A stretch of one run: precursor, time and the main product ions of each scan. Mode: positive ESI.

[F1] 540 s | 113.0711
# MZ;I
113.0596;12
113.0711;61
113.0835;13
113.0903;76
113.1074;100

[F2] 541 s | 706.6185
# MZ;I
227.2002;2
255.2315;12
283.2626;100

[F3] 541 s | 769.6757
# MZ;I
197.0112;15
198.9903;12
213.0062;31
214.9855;44
229.0011;100
230.9802;7
232.9961;16
247.0117;25
248.9908;7
267.0893;6
281.1054;4
297.0985;3
299.0800;3
435.2765;5

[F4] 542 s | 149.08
# MZ;I
105.0337;69
107.0607;12
108.0562;9
108.0684;8
109.0635;5
121.0287;21
121.0652;2
121.1016;2
122.0714;64
131.0490;6
132.0556;2
140.0818;17
149.0819;100

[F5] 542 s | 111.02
# MZ;I
110.0715;5
111.0442;1
111.0555;1
111.0678;2
111.0919;100

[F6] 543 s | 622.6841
# MZ;I
240.2675;5
254.2838;95
268.2990;7
282.3151;100
296.3309;14
464.5198;7
468.5136;3
492.5498;78
494.5651;23
510.5604;32
520.5802;4
534.5959;4

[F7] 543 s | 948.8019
# MZ;I
197.0112;16
198.9912;6
213.0061;28
214.9854;27
229.0011;100
230.9807;7
232.9963;12
240.9843;15
247.0110;19
248.9900;6
254.9628;20
254.9987;13
256.9785;8
267.0898;18
268.9785;9
270.9946;6
274.9875;3
281.1052;19
283.0842;11
297.0997;10
299.0783;12
325.0763;23
327.0942;3
339.0927;9
341.0725;3
341.1090;3
355.0861;2
409.1710;4
435.2768;15
449.2928;9
451.2702;3
493.2630;10
495.2792;3
577.3580;7
601.4854;58
769.6729;60

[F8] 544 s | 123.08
# MZ;I
108.0557;2
123.0794;100

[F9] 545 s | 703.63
# MZ;I
283.2637;12
309.2784;100
310.2818;93

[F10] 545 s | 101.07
# MZ;I
101.0349;67
101.0713;100
101.0793;14
101.1077;41

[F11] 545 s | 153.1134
# MZ;I
109.0763;3
110.0715;12
111.0802;8
111.0919;20
112.0871;100
136.0868;30
153.1133;54

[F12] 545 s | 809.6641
# MZ;I
133.0861;3
165.1143;2
180.2301;2
283.2625;100
284.2659;68
620.0423;3
809.6655;89

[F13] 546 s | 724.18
# MZ;I
115.0753;37
117.0911;79
175.1326;38
283.2628;25
284.2659;36
285.2692;29
313.1975;24
331.2094;19
351.2246;23
371.2385;19
380.2454;56
380.7472;23
389.2507;60
409.2656;92
409.7661;24
438.2863;93
438.7906;19
447.2934;61
467.3078;100
467.8091;38
487.3257;20
496.3282;75
496.8317;46
505.3335;40
525.3502;85
525.8520;23
554.3701;41
554.8691;24
563.3766;31
583.3912;46
603.4047;20
612.4114;21
621.4180;44
661.4475;16
679.4599;62
680.4605;26

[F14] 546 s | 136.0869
# MZ;I
107.0604;2
108.0552;1
109.0762;30
119.0607;8
121.0642;1
136.0868;100

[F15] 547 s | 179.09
# MZ;I
110.0716;4
120.0557;5
136.0867;5
137.0821;100
137.1055;2
138.1024;6
161.0825;3
162.1022;5
179.0926;24

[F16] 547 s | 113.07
# MZ;I
113.0598;9
113.0712;58
113.0837;11
113.0904;70
113.1074;100

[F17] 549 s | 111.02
# MZ;I
110.0715;5
111.0443;1
111.0565;1
111.0676;2
111.0919;100

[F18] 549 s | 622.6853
# MZ;I
240.2689;5
242.2838;2
254.2839;94
268.3000;7
282.3151;100
296.3306;11
464.5172;6
468.5157;3
482.5284;3
492.5498;77
494.5654;25
510.5606;31
520.5790;4
534.5963;4
578.6572;2

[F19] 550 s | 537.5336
# MZ;I
281.2947;23
282.2787;100
299.3052;14

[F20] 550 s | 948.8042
# MZ;I
197.0114;13
198.9904;11
213.0060;27
214.9857;27
229.0013;100
230.9803;8
232.9963;10
240.9836;14
247.0116;21
254.9625;24
254.9986;21
256.9782;5
267.0887;14
268.9782;11
270.9940;10
272.9723;3
274.9885;4
281.1046;17
283.0844;14
289.0036;4
297.1001;10
299.0786;9
325.0765;24
339.0542;3
339.0925;10
341.1093;3
409.1664;3
435.2782;14
449.2925;4
451.2719;4
493.2628;14
507.2857;3
577.3557;8
579.3726;4
601.4850;66
769.6721;80

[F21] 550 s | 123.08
# MZ;I
123.0664;14
123.0794;100
123.0917;46
123.1170;3

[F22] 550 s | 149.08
# MZ;I
105.0338;67
107.0607;14
107.0859;2
108.0561;13
108.0688;8
109.0639;2
121.0286;19
121.0645;2
121.1009;2
122.0713;61
131.0491;5
132.0555;4
140.0818;18
149.0819;100

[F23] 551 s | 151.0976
# MZ;I
105.0703;2
107.0857;5
109.0646;2
109.0762;8
110.0715;44
111.0793;68
124.0870;14
133.1012;3
134.0710;10
151.0977;100

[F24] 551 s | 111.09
# MZ;I
110.0715;4
111.0676;2
111.0919;100

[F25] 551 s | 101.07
# MZ;I
101.0349;64
101.0713;100
101.0792;15
101.1075;35

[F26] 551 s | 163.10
# MZ;I
105.0338;54
107.0608;1
108.0555;2
109.0763;2
110.0715;2
117.0700;2
120.0556;3
121.0644;2
121.0762;7
122.0714;29
123.0792;15
136.0868;14
140.0816;2
145.0647;3
146.0713;7
163.0975;100

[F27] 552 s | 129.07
# MZ;I
111.0808;5
111.0917;9
112.0952;100

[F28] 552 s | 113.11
# MZ;I
113.0598;14
113.0712;57
113.0837;18
113.0903;83
113.1075;100

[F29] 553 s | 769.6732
# MZ;I
197.0116;15
198.9904;11
210.9912;3
213.0063;30
214.9855;39
229.0012;100
230.9809;7
232.9962;17
247.0116;20
248.9917;9
267.0897;5
281.1053;4
283.0849;3
435.2780;5

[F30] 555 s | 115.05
# MZ;I
115.0503;80
115.0755;24
115.0868;35
115.0949;100
115.1232;20

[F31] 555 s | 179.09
# MZ;I
110.0715;3
111.0918;2
120.0557;4
121.0759;3
136.0869;3
137.0820;100
138.0661;2
138.1026;6
161.0821;3
162.1021;4
179.0923;21

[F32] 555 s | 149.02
# MZ;I
105.0338;51
107.0607;10
108.0558;8
108.0685;5
109.0636;2
121.0285;16
122.0714;41
131.0491;4
132.0561;1
140.0817;13
149.0233;100

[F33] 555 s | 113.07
# MZ;I
101.9558;4
113.0713;100

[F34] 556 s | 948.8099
# MZ;I
197.0115;19
198.9908;9
213.0063;27
214.9855;28
229.0012;100
230.9801;9
231.0172;2
232.9961;15
240.9826;18
247.0117;21
248.9898;4
254.9623;23
254.9994;16
256.9778;8
267.0885;14
268.9782;18
270.9935;10
274.9889;5
281.1052;23
283.0843;12
297.1000;12
299.0793;9
325.0770;26
327.0938;3
339.0563;4
339.0929;11
435.2755;11
447.3459;2
449.2902;3
493.2672;5
495.2774;3
507.2783;4
567.5272;2
577.3542;8
601.4854;68
769.6725;69

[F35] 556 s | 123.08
# MZ;I
123.0665;13
123.0795;100
123.0917;53
123.1171;5

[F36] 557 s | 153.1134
# MZ;I
109.0762;3
110.0715;11
111.0800;6
111.0919;21
112.0871;100
117.9596;3
125.0598;2
126.1028;2
136.0869;26
153.1133;55

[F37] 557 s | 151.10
# MZ;I
107.0857;3
109.0761;8
110.0715;48
111.0793;63
124.0870;13
134.0713;11
151.0976;100

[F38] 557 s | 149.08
# MZ;I
105.0338;66
107.0608;12
108.0559;14
108.0681;8
109.0638;2
121.0285;18
122.0713;57
131.0490;6
132.0557;2
140.0816;17
149.0820;100

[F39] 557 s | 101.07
# MZ;I
101.0349;73
101.0713;100
101.0792;14
101.1077;33

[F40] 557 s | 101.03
# MZ;I
101.0349;66
101.0713;100
101.0792;15
101.1077;33

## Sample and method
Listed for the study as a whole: Homo sapiens, Felis catus
Instrument: qExactive
Sample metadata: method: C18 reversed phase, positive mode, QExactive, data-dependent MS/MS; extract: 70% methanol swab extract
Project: Fermentation Festival Samples GNPS
